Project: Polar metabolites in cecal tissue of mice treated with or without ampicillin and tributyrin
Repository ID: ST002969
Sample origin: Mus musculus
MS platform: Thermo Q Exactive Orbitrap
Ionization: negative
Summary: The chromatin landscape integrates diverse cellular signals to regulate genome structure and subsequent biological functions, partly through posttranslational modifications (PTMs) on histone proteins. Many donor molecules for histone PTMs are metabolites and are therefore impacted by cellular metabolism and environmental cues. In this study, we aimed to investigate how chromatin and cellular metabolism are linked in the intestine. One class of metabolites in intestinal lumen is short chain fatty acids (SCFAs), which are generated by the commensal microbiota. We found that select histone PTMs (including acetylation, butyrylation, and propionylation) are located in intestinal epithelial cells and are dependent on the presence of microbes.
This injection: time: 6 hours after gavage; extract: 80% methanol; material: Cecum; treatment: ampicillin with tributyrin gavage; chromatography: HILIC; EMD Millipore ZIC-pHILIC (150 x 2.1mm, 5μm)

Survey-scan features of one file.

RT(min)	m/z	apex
11.96	145.051	4.9e4
11.96	131.071	4.6e4
11.96	79.957	4.6e4
11.96	89.052	4.4e4
11.96	135.031	4.4e4
11.96	68.014	4.4e4
11.99	94.981	4.2e4
12.02	161.009	1.2e5
12.02	137.036	1.1e5
12.02	110.036	6.0e4
12.06	122.976	1.1e5
12.06	171.066	7.0e4
12.06	546.254	4.7e4
12.09	111.009	1.4e5
12.09	203.067	1.2e5
12.09	338.114	9.8e4
12.09	244.067	9.2e4
12.09	331.125	7.3e4
12.09	221.973	6.4e4
12.09	265.074	5.4e4
12.10	563.141	2.0e5
12.12	339.110	3.8e5
12.12	217.048	1.0e5
12.12	264.028	9.7e4
12.12	323.127	8.4e4
12.12	148.044	8.4e4
12.12	383.122	4.4e4
12.15	362.146	2.2e5
12.15	248.054	2.1e5
12.15	190.094	1.9e5
12.15	256.094	1.4e5
12.15	221.067	6.5e4
12.15	137.987	4.4e4
12.16	565.121	1.1e5
12.19	322.123	4.5e5
12.19	59.014	2.0e5
12.19	72.993	1.9e5
12.19	170.997	1.3e5
12.19	207.068	6.3e4
12.19	294.047	5.5e4
